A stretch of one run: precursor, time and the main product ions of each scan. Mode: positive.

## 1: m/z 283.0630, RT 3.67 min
**major, 20-100%** 268.093 / 265.097 / 267.151 / 256.100 / 254.116 / 240.097 / 242.080 / 268.056 / 267.075 / 266.128 / 241.098 / 255.087 / 243.098 / 257.090

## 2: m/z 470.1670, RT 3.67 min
**major, 20-100%** 452.169 / 454.173 / 455.165 / 428.149 / 453.201 / 454.205 / 409.135 / 452.199 / 451.191 / 452.126 / 427.205 / 444.239 / 427.143 / 455.139

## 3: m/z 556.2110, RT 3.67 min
**major, 20-100%** 540.223 / 537.204 / 539.171 / 541.216 / 541.187 / 541.153 / 539.202 / 538.201 / 539.238 / 513.181 / 495.184 / 538.176 / 511.194 / 495.218

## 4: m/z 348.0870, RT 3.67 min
**major, 20-100%** 348.083 / 334.108 / 306.112 / 333.132 / 305.100 / 330.112 / 302.114 / 332.131 / 322.111 / 332.090 / 308.083 / 329.141 / 330.137 / 331.143

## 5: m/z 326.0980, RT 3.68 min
**major, 20-100%** 310.109 / 311.107 / 308.125 / 309.123 / 284.125 / 311.138 / 285.104 / 282.108 / 283.110 / 310.148 / 268.096
**minor, 0-20%** 267.147 / 282.080 / 309.076

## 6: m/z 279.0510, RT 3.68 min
**major, 20-100%** 201.045
**minor, 0-20%** 252.100 / 279.051 / 253.087 / 202.049 / 264.100 / 251.076 / 263.091 / 240.103 / 235.090 / 240.064 / 261.122 / 212.069 / 250.130

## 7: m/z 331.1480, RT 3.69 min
**major, 20-100%** 313.181 / 295.168 / 267.174 / 316.102 / 221.134 / 209.131 / 312.122 / 315.131 / 314.132 / 211.111
**minor, 0-20%** 267.136 / 181.101 / 274.109 / 314.179

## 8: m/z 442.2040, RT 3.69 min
**major, 20-100%** 308.196
**minor, 0-20%** 309.199 / 426.264 / 172.133 / 424.145 / 425.156 / 424.181 / 290.191 / 428.154 / 427.206 / 427.156 / 424.210 / 426.155 / 399.204

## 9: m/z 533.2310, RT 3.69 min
**major, 20-100%** 533.226 / 515.185 / 517.202 / 434.262 / 516.174 / 516.227 / 517.243 / 518.187 / 517.297
**minor, 0-20%** 388.253 / 517.179 / 515.218 / 416.252 / 473.302

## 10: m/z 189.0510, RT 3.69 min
**major, 20-100%** 151.053
**minor, 0-20%** 150.048 / 146.083 / 147.094 / 171.059 / 174.083 / 171.042 / 147.085 / 170.065 / 152.059 / 115.055 / 159.086 / 171.088 / 146.060

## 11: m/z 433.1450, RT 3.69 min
**major, 20-100%** 280.136 / 416.150 / 248.117 / 391.162 / 417.145 / 417.178 / 415.158 / 418.140 / 389.162 / 415.121 / 418.174 / 325.152 / 391.128 / 405.143

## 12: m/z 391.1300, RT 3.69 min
**major, 20-100%** 375.137 / 376.162 / 376.141 / 349.153 / 373.114 / 345.126 / 363.187 / 376.112 / 372.153 / 346.163 / 373.153 / 375.168 / 362.099 / 346.127

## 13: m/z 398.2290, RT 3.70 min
**major, 20-100%** 398.231 / 380.147 / 382.138 / 382.169 / 383.135 / 381.128 / 355.168 / 381.153 / 342.210 / 382.201 / 381.180 / 383.160 / 356.145 / 379.169

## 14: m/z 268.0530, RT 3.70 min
**major, 20-100%** 226.085 / 253.070 / 241.093 / 240.107 / 225.098 / 242.117 / 224.068 / 250.077 / 252.109 / 252.097 / 251.109 / 240.091 / 254.084 / 224.107

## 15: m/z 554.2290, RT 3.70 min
**major, 20-100%** 554.224 / 536.204 / 537.165 / 404.221 / 536.242 / 537.214 / 539.242 / 538.178
**minor, 0-20%** 521.195 / 538.221 / 535.224 / 539.153 / 510.200 / 539.206

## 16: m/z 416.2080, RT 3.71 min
**major, 20-100%** 398.232 / 338.215 / 277.157 / 398.152 / 163.122 / 400.252 / 402.140 / 401.147 / 400.120 / 398.171 / 398.126 / 399.183 / 400.187 / 375.121

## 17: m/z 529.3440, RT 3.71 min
**major, 20-100%** 267.173 / 514.195 / 370.273 / 512.199 / 513.200 / 511.197 / 515.182 / 484.152 / 513.237 / 485.222 / 511.159 / 513.168 / 512.169
**minor, 0-20%** 386.311

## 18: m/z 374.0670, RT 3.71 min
**major, 20-100%** 355.155 / 356.148 / 358.139 / 335.130 / 317.119 / 360.125 / 345.145 / 348.125 / 335.176 / 315.132 / 359.153 / 357.151 / 357.178 / 331.104

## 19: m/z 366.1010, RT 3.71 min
**major, 20-100%** 350.139 / 348.125 / 349.116 / 324.127 / 352.118 / 347.134 / 322.147 / 349.150 / 324.097 / 351.146 / 323.146 / 307.121 / 323.100 / 339.163

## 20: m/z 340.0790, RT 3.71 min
**major, 20-100%** 324.122 / 322.108 / 294.151 / 322.148 / 323.100 / 325.124 / 297.153 / 149.108 / 325.092 / 323.141 / 324.157 / 300.121 / 282.111 / 267.105

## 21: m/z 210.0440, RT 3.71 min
**major, 20-100%** 195.080 / 183.095 / 182.062 / 185.057 / 183.075 / 165.069 / 155.088 / 181.068 / 193.064 / 184.067 / 181.093 / 194.108 / 141.060 / 166.072

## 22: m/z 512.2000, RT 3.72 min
**major, 20-100%** 512.203
**minor, 0-20%** 494.199 / 496.202 / 497.175 / 495.191 / 430.142 / 493.210 / 494.157 / 493.182 / 469.199 / 496.170 / 177.057 / 163.036 / 497.126

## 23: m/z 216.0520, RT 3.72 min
**major, 20-100%** 175.060 / 201.047 / 176.070 / 141.010 / 190.087 / 188.074 / 187.079
**minor, 0-20%** 188.104 / 200.070 / 199.081 / 174.092 / 200.091 / 189.078 / 202.079

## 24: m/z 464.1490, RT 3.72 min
**major, 20-100%** 446.152 / 447.195 / 448.154 / 436.180 / 447.144 / 446.231 / 422.175 / 445.132 / 418.183 / 445.179 / 446.201 / 446.177 / 448.198 / 449.151

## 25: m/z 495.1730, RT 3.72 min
**major, 20-100%** 495.179
**minor, 0-20%** 477.157 / 478.195 / 479.176 / 378.184 / 476.209 / 478.152 / 480.159 / 477.197 / 451.210 / 476.172 / 450.187 / 448.188 / 437.168

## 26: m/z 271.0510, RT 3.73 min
**major, 20-100%** 254.084 / 253.088 / 176.069 / 256.070 / 256.096 / 148.076 / 229.081 / 252.107 / 244.094 / 228.100 / 242.114 / 257.101 / 187.073 / 214.087

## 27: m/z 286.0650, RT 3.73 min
**major, 20-100%** 243.098 / 258.113 / 270.127 / 270.067 / 267.119 / 267.102 / 244.099 / 268.096 / 270.083 / 269.098 / 271.092 / 271.117 / 241.088 / 229.088

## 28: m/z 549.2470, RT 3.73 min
**major, 20-100%** 533.182 / 280.135 / 531.254 / 448.242 / 530.164 / 534.171 / 518.191 / 531.198 / 532.252 / 530.207 / 532.228 / 506.218 / 531.222 / 487.291

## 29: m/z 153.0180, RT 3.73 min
**major, 20-100%** 127.056 / 115.055 / 151.059 / 114.046 / 113.963

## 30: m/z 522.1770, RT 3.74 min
**major, 20-100%** 504.162 / 507.191 / 505.187 / 506.172 / 504.196 / 478.197 / 506.295 / 504.229 / 507.303 / 479.220 / 503.175 / 507.155 / 503.200 / 503.135

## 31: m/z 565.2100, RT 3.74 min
**major, 20-100%** 180.138 / 549.184 / 549.227 / 548.239 / 521.193 / 546.170 / 548.159 / 547.211 / 547.164 / 549.268 / 550.246 / 548.196 / 434.291 / 321.220

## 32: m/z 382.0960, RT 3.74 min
**major, 20-100%** 364.119 / 366.136 / 363.123 / 364.147 / 341.233 / 365.127 / 367.140 / 350.139 / 337.117 / 338.104 / 364.165 / 367.165 / 324.154 / 350.106

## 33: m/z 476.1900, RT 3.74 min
**major, 20-100%** 221.128 / 435.154 / 460.135 / 458.175 / 340.170 / 459.226 / 459.159 / 459.190 / 458.126
**minor, 0-20%** 431.192 / 461.205 / 461.169 / 461.142 / 139.113

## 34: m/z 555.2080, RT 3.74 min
**major, 20-100%** 536.210 / 538.156 / 540.194 / 538.213 / 540.217 / 540.168 / 524.176 / 537.170 / 463.192 / 514.189 / 539.177 / 537.241 / 526.232 / 523.190

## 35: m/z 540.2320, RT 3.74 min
**major, 20-100%** 524.185 / 525.182 / 522.218 / 522.191 / 523.202 / 507.190 / 523.161 / 524.249 / 523.252 / 522.159 / 496.234 / 525.229 / 524.223 / 494.238

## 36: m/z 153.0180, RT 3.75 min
**major, 20-100%** 114.044 / 151.055 / 128.065 / 68.015 / 127.053 / 129.068

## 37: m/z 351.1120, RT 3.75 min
**major, 20-100%** 334.108 / 336.124 / 309.128 / 335.088 / 335.135 / 333.159 / 308.139 / 332.124 / 323.134 / 324.126 / 306.081 / 306.130 / 311.163 / 308.093

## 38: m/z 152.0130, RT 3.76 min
**major, 20-100%** 127.056 / 152.015

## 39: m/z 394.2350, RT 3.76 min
**major, 20-100%** 394.232
**minor, 0-20%** 377.147 / 376.127 / 379.125 / 352.161 / 378.127 / 377.120 / 378.156 / 379.170 / 376.183 / 376.154 / 376.076 / 351.120 / 348.085

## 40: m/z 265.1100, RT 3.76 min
**major, 20-100%** 265.107
**minor, 0-20%** 237.129 / 223.113 / 250.083 / 225.082 / 225.105 / 240.097 / 222.094 / 223.079 / 236.104 / 237.092 / 248.070 / 221.095 / 236.077

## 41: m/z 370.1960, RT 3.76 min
**major, 20-100%** 352.149 / 354.167 / 354.132 / 351.140 / 213.102 / 328.103 / 353.144 / 352.119 / 353.114 / 355.133 / 355.168 / 312.124 / 314.145 / 324.128

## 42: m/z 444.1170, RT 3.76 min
**major, 20-100%** 400.284 / 308.197 / 309.200 / 290.186
**minor, 0-20%** 401.287 / 427.138 / 427.178 / 426.143 / 425.164 / 429.142 / 400.158 / 428.146 / 428.191 / 430.149

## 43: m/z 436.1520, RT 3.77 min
**major, 20-100%** 436.148
**minor, 0-20%** 420.180 / 280.135 / 417.174 / 419.162 / 418.166 / 418.133 / 398.144 / 420.139 / 420.156 / 325.151 / 420.226 / 418.196 / 421.188

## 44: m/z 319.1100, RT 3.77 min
**major, 20-100%** 233.067 / 260.091 / 319.106
**minor, 0-20%** 288.087 / 234.072 / 291.168 / 304.105 / 246.148 / 294.115 / 261.094 / 188.071 / 292.175 / 289.094 / 279.095

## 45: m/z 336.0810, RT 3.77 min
**major, 20-100%** 318.113 / 294.113 / 320.122 / 320.091 / 321.104 / 293.136 / 309.113 / 310.113 / 305.082 / 319.103 / 317.129 / 297.121 / 307.143 / 277.113

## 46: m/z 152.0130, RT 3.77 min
**major, 20-100%** 145.063

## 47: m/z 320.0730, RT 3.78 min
**major, 20-100%** 233.069 / 260.092
**minor, 0-20%** 288.086 / 234.072 / 261.094 / 291.169 / 289.090

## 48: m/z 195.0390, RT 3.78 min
**major, 20-100%** 138.067
**minor, 0-20%** 110.073 / 139.068 / 167.081 / 195.040 / 168.079 / 153.069

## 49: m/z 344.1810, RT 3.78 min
**major, 20-100%** 344.178 / 326.145 / 318.113 / 303.126 / 326.116 / 327.160 / 302.151 / 317.122 / 305.114 / 327.205 / 304.122 / 244.134 / 315.148 / 305.146

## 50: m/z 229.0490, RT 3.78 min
**major, 20-100%** 201.101 / 229.047 / 200.095 / 202.105
**minor, 0-20%** 204.064 / 211.086 / 183.091 / 189.105 / 213.067 / 188.065 / 162.052 / 214.072 / 214.085 / 160.075

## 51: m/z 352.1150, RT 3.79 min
**major, 20-100%** 352.120 / 293.093 / 231.100
**minor, 0-20%** 336.124 / 275.081 / 334.102 / 313.177 / 335.097 / 310.142 / 334.141 / 337.153 / 294.107 / 337.121 / 164.068

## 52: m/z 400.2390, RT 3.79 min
**major, 20-100%** 191.082 / 259.146 / 382.153 / 382.113 / 361.162 / 384.143 / 355.170 / 384.179 / 384.120 / 382.177
**minor, 0-20%** 361.134 / 358.155 / 383.106 / 357.127

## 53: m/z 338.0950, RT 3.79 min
**major, 20-100%** 320.126 / 322.103 / 296.130 / 323.138 / 322.141 / 320.088 / 321.121 / 309.109 / 294.118 / 323.112 / 322.117 / 297.076 / 280.098 / 299.139

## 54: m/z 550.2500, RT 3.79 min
**major, 20-100%** 533.187 / 532.236 / 534.201 / 534.225 / 531.242 / 535.217 / 531.169 / 533.265 / 531.203 / 280.131 / 534.173 / 507.180 / 370.163 / 492.163

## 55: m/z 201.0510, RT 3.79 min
**major, 20-100%** 201.053 / 186.079 / 175.080
**minor, 0-20%** 159.091 / 164.062 / 173.106 / 129.068 / 135.054 / 184.079 / 172.081 / 161.056 / 121.077 / 146.062 / 176.067

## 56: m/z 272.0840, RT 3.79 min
**major, 20-100%** 257.103 / 258.136 / 245.082 / 257.131 / 256.097 / 255.115 / 228.100 / 253.092 / 256.068 / 229.089 / 255.097 / 256.117 / 254.077 / 243.119

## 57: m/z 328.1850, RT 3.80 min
**major, 20-100%** 244.990 / 310.105 / 286.013 / 286.027 / 110.060 / 246.989 / 245.993 / 262.998 / 270.114
**minor, 0-20%** 312.108 / 311.088 / 310.140 / 285.152 / 313.118

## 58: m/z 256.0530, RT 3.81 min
**major, 20-100%** 240.099 / 244.119 / 214.087 / 241.096 / 243.112 / 228.102 / 215.087 / 242.118 / 228.081 / 213.103 / 238.088 / 230.114 / 240.061 / 216.099

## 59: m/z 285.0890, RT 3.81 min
**major, 20-100%** 270.112 / 268.098 / 257.097 / 271.084 / 266.119 / 268.133 / 243.091 / 242.080 / 240.102 / 241.106 / 258.107 / 270.138 / 269.095 / 241.083

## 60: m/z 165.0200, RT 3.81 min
**major, 20-100%** 141.067 / 127.055 / 139.056 / 140.048 / 149.049 / 152.067 / 163.057

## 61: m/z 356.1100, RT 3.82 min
**major, 20-100%** 356.108 / 314.104 / 340.118 / 277.098 / 338.136 / 338.104
**minor, 0-20%** 337.155 / 340.156 / 296.127 / 311.142 / 169.077 / 342.126 / 337.125 / 297.125

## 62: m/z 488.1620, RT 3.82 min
**major, 20-100%** 488.168
**minor, 0-20%** 472.177 / 470.166 / 470.233 / 473.173 / 471.172 / 471.142 / 471.196 / 469.204 / 446.195 / 445.175 / 470.198 / 442.212 / 473.138

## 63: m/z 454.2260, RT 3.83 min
**major, 20-100%** 394.237 / 438.158 / 436.196 / 395.243 / 408.153 / 296.128 / 439.202 / 408.190
**minor, 0-20%** 436.150 / 437.177 / 437.143 / 410.198 / 374.105 / 414.115

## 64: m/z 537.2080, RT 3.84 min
**major, 20-100%** 537.209
**minor, 0-20%** 521.167 / 520.178 / 519.234 / 519.188 / 521.207 / 494.209 / 496.157 / 522.188 / 522.161 / 521.238 / 508.164 / 520.231 / 504.190

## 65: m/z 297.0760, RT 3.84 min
**major, 20-100%** 297.073 / 279.173 / 282.112
**minor, 0-20%** 256.102 / 254.083 / 251.144 / 282.075 / 239.145 / 269.083 / 268.120 / 281.158 / 280.099 / 256.133 / 281.133

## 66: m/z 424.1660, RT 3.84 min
**major, 20-100%** 406.168 / 408.175 / 382.193 / 409.148 / 405.144 / 409.179 / 407.150 / 366.138 / 408.144 / 383.161 / 380.154 / 407.170 / 406.215 / 397.159

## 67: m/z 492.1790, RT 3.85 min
**major, 20-100%** 476.209 / 477.154 / 477.185 / 474.155 / 475.215 / 448.176 / 476.177 / 476.149 / 475.162 / 474.182 / 448.246 / 473.175 / 474.206 / 447.164

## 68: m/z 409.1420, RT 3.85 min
**major, 20-100%** 409.147 / 392.161 / 393.151 / 390.170
**minor, 0-20%** 394.129 / 391.132 / 391.161 / 367.163 / 366.175 / 394.169 / 392.136 / 364.150 / 371.125 / 350.139

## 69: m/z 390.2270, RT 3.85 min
**major, 20-100%** 350.100 / 96.044 / 375.122 / 374.149 / 374.104 / 372.159 / 349.176 / 373.125 / 375.149 / 322.096 / 351.106 / 373.167 / 362.135 / 348.115

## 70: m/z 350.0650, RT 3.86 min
**major, 20-100%** 325.155 / 280.133
**minor, 0-20%** 322.111 / 217.098 / 334.112 / 278.079 / 307.081 / 282.074 / 308.124 / 332.089 / 332.128 / 326.149 / 306.105 / 254.080

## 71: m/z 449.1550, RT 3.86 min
**major, 20-100%** 353.169 / 340.129 / 431.192 / 432.190 / 431.150 / 430.171 / 434.156 / 433.176 / 434.195 / 405.179 / 432.130 / 433.153 / 433.231 / 430.132

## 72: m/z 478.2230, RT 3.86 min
**major, 20-100%** 462.200 / 460.179 / 462.165 / 432.258 / 460.135 / 461.169 / 460.243 / 449.228 / 460.208 / 459.160 / 434.204 / 463.177 / 418.160 / 459.200

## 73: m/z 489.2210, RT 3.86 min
**major, 20-100%** 472.152 / 473.197 / 473.168 / 471.202 / 474.159 / 446.230 / 473.131 / 472.189 / 470.202 / 279.118 / 474.187 / 474.217 / 429.143 / 472.211

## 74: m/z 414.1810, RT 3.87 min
**major, 20-100%** 414.179 / 399.157
**minor, 0-20%** 397.151 / 396.220 / 307.106 / 371.152 / 397.239 / 371.200 / 388.191 / 336.195 / 398.120 / 396.178 / 257.135 / 397.115

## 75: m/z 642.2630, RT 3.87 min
**major, 20-100%** 642.255 / 386.305
**minor, 0-20%** 387.308 / 627.262 / 625.206 / 624.286 / 624.219 / 625.255 / 623.217 / 626.189 / 626.219 / 627.210 / 626.305 / 623.239

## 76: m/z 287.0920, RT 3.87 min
**major, 20-100%** 287.093 / 243.150 / 242.117 / 271.104
**minor, 0-20%** 178.085 / 268.093 / 269.118 / 246.109 / 244.101 / 269.085 / 270.117 / 258.075 / 272.094 / 243.117

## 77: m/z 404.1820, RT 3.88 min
**major, 20-100%** 388.156 / 389.123 / 387.128 / 359.143 / 361.147 / 378.174 / 362.142 / 360.152 / 358.211 / 385.240 / 377.148 / 386.209 / 388.132 / 389.159

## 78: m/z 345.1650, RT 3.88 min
**major, 20-100%** 345.163 / 326.144 / 301.156 / 329.120 / 305.129 / 303.127
**minor, 0-20%** 301.190 / 234.116 / 328.124 / 328.148 / 306.127 / 307.069 / 186.097 / 327.139

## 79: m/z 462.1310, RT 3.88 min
**major, 20-100%** 446.154 / 445.170 / 444.212 / 446.210 / 444.177 / 443.196 / 443.159 / 447.186 / 401.123 / 448.144 / 405.152 / 443.124 / 444.148 / 447.141

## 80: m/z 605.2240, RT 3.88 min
**major, 20-100%** 588.215 / 590.291 / 588.180 / 587.232 / 587.207 / 560.264 / 589.216 / 588.259 / 587.271 / 589.254 / 525.189 / 586.186 / 566.213 / 520.195

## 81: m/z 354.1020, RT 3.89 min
**major, 20-100%** 338.136 / 310.148 / 336.128 / 337.112 / 313.120 / 311.136 / 312.120 / 339.133 / 311.177 / 163.122 / 337.137 / 335.132 / 325.162 / 308.132

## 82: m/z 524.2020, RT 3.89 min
**major, 20-100%** 506.174 / 495.210 / 480.174 / 509.175 / 508.267 / 509.207 / 506.136 / 478.195 / 479.151 / 482.174 / 506.222 / 507.211 / 466.181 / 505.191

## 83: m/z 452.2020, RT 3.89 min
**major, 20-100%** 434.163 / 435.168 / 434.206 / 436.175 / 436.132 / 423.154 / 433.158 / 409.172 / 410.165 / 419.172 / 406.170 / 407.170 / 437.199 / 437.127

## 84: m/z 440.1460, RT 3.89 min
**major, 20-100%** 440.152
**minor, 0-20%** 422.168 / 424.173 / 306.179 / 423.206 / 397.192 / 393.200 / 423.162 / 311.137 / 283.145 / 423.120 / 412.229 / 425.149 / 425.204

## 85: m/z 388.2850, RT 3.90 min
**major, 20-100%** 372.124 / 373.105 / 348.115 / 345.122 / 344.145 / 370.172 / 246.146 / 372.170 / 360.127 / 362.214 / 361.166 / 343.153 / 369.100 / 350.149

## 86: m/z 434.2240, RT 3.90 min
**major, 20-100%** 335.194 / 418.166 / 416.151 / 417.182 / 418.126 / 409.181 / 419.130 / 405.169 / 392.152 / 416.115 / 388.149 / 280.133 / 416.183 / 419.178

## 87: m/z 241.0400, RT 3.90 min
**major, 20-100%** 226.084 / 229.073 / 198.094 / 213.090 / 200.066 / 214.087 / 215.085 / 199.080 / 212.075 / 202.085 / 224.071 / 225.087 / 212.103 / 159.062

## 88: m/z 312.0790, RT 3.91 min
**major, 20-100%** 312.074 / 285.184 / 296.090 / 269.128 / 297.122 / 294.113 / 283.145 / 175.082 / 295.106 / 270.113 / 296.136 / 284.125 / 271.096 / 294.081

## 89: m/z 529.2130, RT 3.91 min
**major, 20-100%** 529.212 / 512.162 / 511.168 / 514.174 / 386.265
**minor, 0-20%** 514.233 / 510.215 / 102.091 / 513.162 / 512.222 / 504.240 / 485.157 / 511.193 / 513.232

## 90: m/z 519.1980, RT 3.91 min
**major, 20-100%** 519.195
**minor, 0-20%** 504.196 / 503.184 / 502.201 / 491.233 / 502.228 / 502.141 / 502.175 / 389.148 / 501.215 / 477.208 / 500.216 / 500.186 / 503.269

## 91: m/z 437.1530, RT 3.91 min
**major, 20-100%** 418.134 / 372.214 / 420.182 / 418.174 / 421.181 / 422.149 / 420.152 / 419.154 / 409.180 / 372.229 / 393.190 / 421.149 / 394.140 / 421.118

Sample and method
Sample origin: Lecanicillium psalliotae
MS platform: Xevo TQ MS
Study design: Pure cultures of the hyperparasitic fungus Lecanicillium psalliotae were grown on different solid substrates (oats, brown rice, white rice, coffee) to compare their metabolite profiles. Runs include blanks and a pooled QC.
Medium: coffee
Strain: H35
Data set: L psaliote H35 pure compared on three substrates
